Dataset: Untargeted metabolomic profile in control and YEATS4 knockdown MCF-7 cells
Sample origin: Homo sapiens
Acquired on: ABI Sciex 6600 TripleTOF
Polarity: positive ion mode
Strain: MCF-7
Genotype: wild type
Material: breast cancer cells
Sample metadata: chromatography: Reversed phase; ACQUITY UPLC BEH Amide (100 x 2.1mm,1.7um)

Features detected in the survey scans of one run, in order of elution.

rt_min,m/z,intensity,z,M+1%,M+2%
3.51,135.034,1.1e4,-,-,-
3.51,325.100,1.0e4,1,13,-
3.51,240.996,5.4e3,-,-,-
3.51,250.033,4.1e3,-,-,-
3.51,296.161,2.7e3,1,15,-
3.51,110.038,2.6e3,-,-,-
3.51,303.118,1.5e3,-,-,-
3.51,267.143,1.4e3,-,-,-
3.55,146.032,1.0e4,-,-,-
3.55,258.180,6.1e3,1,14,-
3.55,170.123,2.7e3,-,-,-
3.55,210.117,2.6e3,-,-,-
3.55,753.480,1.9e3,1,41,14
3.56,524.320,9.1e3,1,25,-
3.56,124.028,6.8e3,-,-,-
3.56,157.022,4.1e3,-,-,-
3.56,134.031,3.9e3,-,-,-
3.56,88.024,1.9e3,-,-,-
3.57,160.081,6.2e3,-,-,-
3.59,283.126,1.2e4,-,-,-
3.59,286.986,6.8e3,-,-,-
3.59,666.463,2.0e3,1,31,-
3.60,284.110,3.9e3,-,-,-
3.61,144.070,5.0e3,-,-,-
3.61,266.099,3.8e3,-,-,-
3.61,148.065,3.1e3,-,-,-
3.61,261.117,3.0e3,1,12,-
3.61,235.102,1.8e3,-,-,-
3.61,118.089,1.7e3,-,-,-
3.62,347.010,7.5e3,-,-,-
3.62,263.149,6.1e3,1,18,-
3.62,191.054,3.5e3,-,-,-
3.62,189.013,3.5e3,-,-,-
3.62,496.287,3.5e3,-,-,-
3.62,361.287,1.8e3,1,23,-
3.62,220.116,1.5e3,-,-,-
3.62,288.202,1.3e3,-,-,-
3.63,241.008,8.3e3,-,-,-
3.63,526.336,3.1e3,1,27,-
3.65,229.105,3.5e3,-,-,-
3.65,414.349,1.9e3,-,-,-
3.66,339.301,7.1e3,1,21,-
3.66,253.127,5.2e3,1,24,-
3.66,599.343,2.6e3,1,50,-
3.66,102.935,1.4e3,-,-,-
3.66,162.081,1.3e3,-,-,-
3.67,238.002,8.1e3,1,8,25
3.67,307.055,4.3e3,-,-,-
3.67,328.038,4.0e3,-,-,-
3.67,230.130,3.3e3,-,-,-
3.67,419.245,2.8e3,1,22,-
3.67,183.027,2.2e3,-,-,-
3.67,175.124,2.1e3,-,-,-
3.67,143.011,1.7e3,-,-,-
3.67,120.083,1.6e3,-,-,-
3.67,330.035,1.5e3,-,-,-
3.67,638.430,1.3e3,1,44,-
3.68,119.076,1.1e4,-,-,-
3.68,298.027,8.6e3,1,15,38
3.68,437.051,7.7e3,1,22,69
3.68,279.031,5.4e3,-,-,-
3.68,117.060,4.8e3,-,-,-
3.68,158.122,4.6e3,-,-,-
3.68,223.116,4.4e3,1,20,-
3.68,141.014,4.0e3,-,-,-
3.68,206.088,3.0e3,-,-,-
3.68,350.020,2.9e3,-,-,-
3.68,91.057,2.5e3,-,-,-
3.68,459.033,2.4e3,1,31,49
3.68,426.011,2.2e3,-,-,-
3.68,456.023,2.0e3,-,-,-
3.68,281.028,2.0e3,-,-,-
3.68,282.048,1.7e3,-,-,-
3.68,160.081,1.6e3,-,-,-
3.69,351.198,4.1e3,1,37,-
3.69,245.068,3.9e3,-,-,-
3.69,285.062,2.9e3,-,-,-
3.69,320.008,1.6e3,-,-,-
3.70,225.077,1.2e4,1,12,-
3.71,313.286,2.5e3,1,26,-
3.71,344.149,1.7e3,-,-,-
3.71,348.011,1.4e3,-,-,-
3.72,245.431,5.9e3,-,-,-
3.72,279.170,3.9e3,1,32,-
3.72,229.163,3.5e3,-,-,-
3.72,429.015,2.2e3,1,22,-
3.72,209.085,2.1e3,-,-,-
3.72,301.020,1.8e3,-,-,-
3.72,85.030,1.7e3,-,-,-
3.73,257.083,1.0e4,-,-,-
3.73,316.998,9.3e3,1,14,-
3.73,124.090,9.0e3,-,-,-
3.73,273.057,8.2e3,1,15,-
3.73,311.271,5.2e3,1,28,-
3.73,233.158,2.1e3,-,-,-
3.73,102.971,1.9e3,-,-,-
3.73,505.006,1.7e3,-,-,-
3.73,535.017,1.6e3,-,-,-
3.74,150.082,1.2e4,1,6,-
3.74,210.996,4.8e3,-,-,-
3.74,571.314,2.5e3,1,42,-
3.74,328.233,1.5e3,-,-,-
3.74,553.301,1.4e3,-,-,-
3.74,519.039,1.4e3,-,-,-
3.74,497.290,1.3e3,-,-,-
3.75,282.059,8.0e3,-,-,-
3.75,583.345,7.7e3,1,28,-
3.75,509.179,4.8e3,1,21,-
3.75,601.359,4.4e3,-,-,-
3.75,74.098,1.9e3,-,-,-
3.75,342.074,1.9e3,-,-,-
3.75,327.020,1.4e3,-,-,-
3.75,639.306,1.4e3,-,-,-
3.75,341.317,1.3e3,-,-,-
3.75,375.180,1.3e3,-,-,-
3.76,158.122,4.4e3,-,-,-
3.76,302.159,3.5e3,-,-,-
3.76,581.334,3.0e3,1,35,-
3.76,217.115,2.3e3,-,-,-
3.76,208.177,2.3e3,-,-,-
3.76,274.985,2.1e3,-,-,-
3.77,176.043,2.5e3,-,-,-
3.77,599.345,2.2e3,-,-,-
3.80,253.127,1.7e3,-,-,-
3.80,187.034,1.6e3,-,-,-
3.80,137.069,1.3e3,-,-,-
3.81,555.316,3.8e3,1,27,-
3.81,237.062,1.3e3,-,-,-
3.82,573.327,2.1e3,1,31,-
3.82,455.329,1.8e3,1,25,-
3.84,399.004,2.2e3,1,14,-
3.84,326.159,1.9e3,1,21,-
3.84,474.994,1.6e3,1,21,-
3.85,286.987,1.0e4,1,8,-
3.85,159.001,3.4e3,-,-,-
3.85,197.135,2.7e3,-,-,-
3.85,553.298,1.3e3,-,-,-
3.86,152.075,2.5e3,1,12,-
3.86,368.992,2.3e3,1,13,-
3.86,444.980,1.9e3,-,-,-
3.86,185.088,1.5e3,-,-,-
3.87,244.974,2.2e3,-,-,-
3.88,104.110,8.3e3,-,-,-
3.88,124.028,7.2e3,-,-,-
3.88,214.961,2.9e3,-,-,-
3.88,338.981,2.6e3,1,11,-
3.90,608.348,1.4e3,-,-,-
3.91,337.182,2.2e3,1,25,-
3.91,216.112,1.9e3,-,-,-
3.91,253.127,1.4e3,-,-,-
3.92,191.091,9.2e3,-,-,-
3.92,286.585,5.9e3,-,-,-
3.92,583.683,3.2e3,2,73,-
3.92,294.076,2.9e3,-,-,-
3.92,470.644,2.9e3,-,-,-
3.92,721.267,2.8e3,1,31,50
3.92,556.190,2.8e3,-,-,-
3.92,210.058,2.8e3,-,-,-
3.92,759.227,2.5e3,-,-,-
3.92,110.074,1.6e3,-,-,-
3.92,403.087,1.6e3,-,-,-
3.92,564.677,1.4e3,-,-,-
3.92,291.081,1.4e3,-,-,-
3.93,534.211,1.2e4,1,32,-
3.93,107.052,1.1e4,1,11,-
3.93,79.056,1.1e4,-,-,-
3.93,91.056,1.0e4,-,-,-
3.93,248.085,1.0e4,-,-,-
3.93,573.224,9.9e3,1,38,-
3.93,611.172,9.5e3,-,-,-
3.93,227.087,9.4e3,-,-,-
3.93,102.048,7.3e3,-,-,-
3.93,93.072,7.2e3,-,-,-
3.93,119.076,6.2e3,-,-,-
3.93,117.060,6.1e3,-,-,-
3.93,650.187,5.8e3,-,-,-
3.93,130.069,5.7e3,-,-,-
3.93,518.231,5.5e3,1,39,34
3.93,115.057,4.4e3,-,-,-
3.93,119.722,4.0e3,-,-,-
3.93,175.124,3.6e3,-,-,-
3.93,282.038,3.5e3,-,-,-
3.93,387.097,3.5e3,-,-,-
3.93,148.080,3.3e3,-,-,-
3.93,105.073,3.2e3,-,-,-
3.93,776.259,3.0e3,1,42,-
3.93,218.100,3.0e3,-,-,-
3.93,142.070,2.9e3,-,-,-
3.93,595.200,2.9e3,-,-,-
3.93,373.120,2.8e3,-,-,-
3.93,798.239,2.4e3,-,-,-
3.93,249.085,2.3e3,-,-,-
3.93,622.692,2.2e3,-,-,-
3.93,407.607,2.1e3,-,-,-
3.93,482.159,1.8e3,-,-,-
3.93,290.207,1.8e3,-,-,-
3.93,738.257,1.5e3,-,-,-
3.94,447.151,9.1e3,1,32,-
3.94,170.065,8.0e3,1,17,-
3.94,557.244,3.7e3,1,51,39
3.94,353.152,3.4e3,-,-,-
3.94,143.076,3.1e3,-,-,-
3.94,634.213,2.0e3,-,-,-
3.94,815.275,1.6e3,-,-,-
3.94,219.084,1.4e3,-,-,-
3.96,243.053,1.3e4,-,-,-
3.96,391.110,1.2e4,-,-,-
3.96,303.077,1.1e4,1,19,-
3.96,245.069,7.6e3,1,16,-
3.96,85.031,6.4e3,-,-,-
3.96,430.121,5.4e3,1,23,-
3.96,467.098,4.5e3,1,47,-
3.96,83.012,4.0e3,-,-,-
3.96,287.100,3.7e3,-,-,-
3.96,469.132,2.2e3,-,-,-
3.96,506.112,2.0e3,-,-,-
3.96,509.657,2.0e3,-,-,-
3.96,187.509,1.8e3,-,-,-
3.96,346.059,1.7e3,-,-,-
3.96,616.207,1.6e3,-,-,-
3.96,393.162,1.4e3,-,-,-
3.96,578.174,1.3e3,-,-,-
3.97,330.135,9.5e3,1,15,-
3.97,195.068,8.2e3,-,-,-
3.97,401.050,1.9e3,-,-,-
3.97,316.059,1.9e3,-,-,-
3.97,451.121,1.8e3,-,-,-
3.97,250.083,1.5e3,-,-,-
3.97,280.174,1.5e3,-,-,-
3.97,425.083,1.3e3,-,-,-
3.98,286.046,8.0e3,-,-,-
3.98,392.048,3.0e3,-,-,-
3.98,320.025,2.5e3,-,-,-
3.98,444.040,2.3e3,-,-,-
3.98,325.062,2.2e3,-,-,-
3.98,412.139,2.0e3,-,-,-
3.98,444.985,1.9e3,-,-,-
3.99,362.035,7.1e3,-,-,-
3.99,414.970,4.4e3,-,-,-
3.99,538.182,2.3e3,-,-,-
3.99,262.991,1.5e3,-,-,-
4.00,192.093,3.0e3,-,-,-
4.00,274.983,2.8e3,-,-,-
4.01,136.066,6.8e3,-,-,-
4.01,240.995,5.5e3,-,-,-
4.01,252.179,3.9e3,-,-,-
4.01,180.984,3.3e3,-,-,-
4.01,100.938,3.0e3,-,-,-
4.01,160.102,2.3e3,-,-,-
4.01,218.101,1.3e3,-,-,-
4.02,104.109,6.6e3,-,-,-
4.02,156.046,3.5e3,-,-,-
4.04,374.153,4.2e3,-,-,-
4.04,252.598,3.4e3,-,-,-
4.04,228.099,3.3e3,-,-,-
4.04,276.060,2.8e3,-,-,-
4.04,238.102,2.1e3,-,-,-
4.04,283.138,1.7e3,-,-,-
4.04,315.097,1.4e3,-,-,-
4.05,319.165,1.3e4,-,-,-
4.05,260.062,9.3e3,-,-,-
4.05,320.130,8.6e3,2,26,-
4.05,361.178,8.6e3,1,16,-
4.05,342.183,7.2e3,-,-,-
4.05,222.105,6.9e3,-,-,-
4.05,504.189,6.3e3,1,26,8
4.05,345.201,6.2e3,-,-,-
4.05,432.256,5.9e3,-,-,-
4.05,175.125,5.7e3,-,-,-
4.05,416.277,5.5e3,1,36,-
4.05,301.657,4.9e3,-,-,-
4.05,385.678,4.2e3,-,-,-
4.05,302.665,4.2e3,-,-,-
4.05,293.167,4.1e3,2,50,-
4.05,473.221,3.5e3,-,-,-
4.05,377.690,3.3e3,-,-,-
4.05,244.610,3.2e3,-,-,-
4.05,229.094,3.0e3,-,-,-
4.05,623.289,3.0e3,1,29,-
4.05,585.328,2.7e3,-,-,-
4.05,305.149,2.6e3,-,-,-
4.05,770.354,2.3e3,1,42,-
4.05,348.067,2.1e3,-,-,-
4.05,470.706,1.9e3,-,-,-
4.05,402.672,1.9e3,-,-,-
4.05,462.717,1.7e3,-,-,-
4.05,394.684,1.7e3,-,-,-
4.05,543.199,1.6e3,1,33,-
4.05,450.262,1.6e3,-,-,-
4.05,271.145,1.5e3,-,-,-
4.05,321.125,1.4e3,-,-,-
4.05,110.074,1.4e3,-,-,-
4.05,804.336,1.3e3,-,-,-
4.05,227.616,1.3e3,-,-,-
4.05,294.675,1.3e3,-,-,-
4.05,466.239,1.2e3,-,-,-
4.07,214.100,1.1e4,1,18,15
4.07,204.093,6.4e3,-,-,-
4.07,174.044,6.1e3,-,-,-
4.07,410.071,4.2e3,-,-,-
4.07,237.114,3.2e3,-,-,-
4.07,318.147,3.1e3,-,-,-
4.07,426.044,2.9e3,-,-,-
4.07,453.157,2.6e3,-,-,-
4.07,138.059,2.5e3,-,-,-
4.07,186.083,2.4e3,-,-,-
4.07,321.639,2.3e3,-,-,-
4.07,383.149,2.1e3,1,36,22
4.07,514.250,1.8e3,1,46,-
4.07,552.210,1.7e3,1,27,-
4.07,387.187,1.6e3,-,-,-
4.07,527.192,1.5e3,-,-,-
4.07,326.157,1.5e3,-,-,-
4.08,399.127,8.2e3,1,19,-
4.08,130.101,3.0e3,-,-,-
4.08,357.123,2.8e3,-,-,-
4.08,382.084,2.2e3,-,-,-
4.08,70.067,2.1e3,-,-,-
4.08,195.104,1.7e3,-,-,-
4.08,176.071,1.5e3,-,-,-
4.08,338.159,1.3e3,-,-,-
4.08,402.146,1.3e3,-,-,-
4.08,112.090,1.3e3,-,-,-
4.09,382.080,2.3e3,-,-,-
4.09,217.115,1.8e3,-,-,-
4.10,286.041,3.0e3,-,-,-
4.10,329.054,1.3e3,-,-,-
4.12,180.984,2.9e3,-,-,-
4.12,410.057,1.6e3,-,-,-
4.13,139.102,2.4e3,-,-,-
4.13,362.035,2.2e3,-,-,-
4.14,159.117,1.3e4,-,-,-
4.14,203.110,2.9e3,-,-,-
4.14,268.114,2.2e3,-,-,-
4.15,136.066,7.0e3,1,7,-
4.15,219.142,4.7e3,-,-,-
4.15,245.069,2.0e3,-,-,-
4.15,369.126,1.6e3,-,-,-
4.15,354.179,1.5e3,-,-,-
4.17,246.104,1.6e3,-,-,-
4.18,229.163,4.2e3,-,-,-
4.18,495.258,2.0e3,-,-,-
4.19,240.996,4.8e3,1,21,-
4.19,204.040,4.6e3,-,-,-
4.19,214.962,3.6e3,-,-,-
4.19,338.980,2.8e3,-,-,-
4.19,414.971,2.2e3,1,17,-
4.19,186.013,2.1e3,-,-,-
4.19,317.114,2.0e3,-,-,-
4.22,270.213,6.0e3,-,-,-
4.23,399.126,7.4e3,1,17,-
4.23,245.190,4.8e3,-,-,-
4.23,207.214,4.7e3,-,-,-
4.23,504.189,3.8e3,1,42,-
4.23,359.199,2.9e3,-,-,-
4.23,623.287,2.4e3,1,48,-
4.23,601.304,2.3e3,1,27,-
4.23,383.151,2.1e3,-,-,-
4.23,337.122,2.1e3,2,33,-
4.23,234.070,1.8e3,-,-,-
4.23,552.210,1.7e3,-,-,-
4.23,466.239,1.6e3,-,-,-
4.23,341.146,1.6e3,-,-,-
4.23,699.277,1.3e3,1,36,-
4.24,235.604,1.3e4,-,-,-
4.24,170.054,1.2e4,-,-,-
4.24,323.138,1.0e4,1,17,-
4.24,319.165,1.0e4,-,-,-
4.24,214.099,9.9e3,1,23,-
4.24,69.071,9.5e3,-,-,-
4.24,361.178,9.4e3,1,17,-
4.24,320.129,7.5e3,2,32,-
4.24,285.176,6.2e3,1,22,-
4.24,432.255,5.7e3,1,20,-
4.24,416.276,5.6e3,1,37,-
4.24,342.183,5.1e3,1,17,-
4.24,385.678,4.7e3,2,33,-
4.24,103.798,4.6e3,-,-,-
4.24,345.197,4.4e3,1,33,-
4.24,301.655,4.4e3,-,-,-
4.24,293.167,3.7e3,2,44,-
4.24,377.689,2.7e3,2,58,-
4.24,462.216,2.7e3,2,80,-
4.24,305.147,2.6e3,-,-,-
4.24,454.227,2.6e3,1,48,-
4.24,228.099,2.3e3,-,-,-
4.24,585.326,2.2e3,1,48,-
4.24,770.352,2.2e3,1,33,-
4.24,470.704,2.0e3,-,-,-
4.24,229.095,1.6e3,-,-,-
4.24,487.196,1.6e3,2,53,-
4.24,244.610,1.6e3,-,-,-
4.24,530.227,1.4e3,-,-,-
4.24,451.232,1.4e3,-,-,-
4.24,366.704,1.3e3,-,-,-
4.24,488.212,1.2e3,-,-,-
4.25,345.201,3.5e3,-,-,-
4.25,104.675,3.1e3,-,-,-
4.25,247.211,2.2e3,-,-,-
4.25,287.139,2.1e3,-,-,-
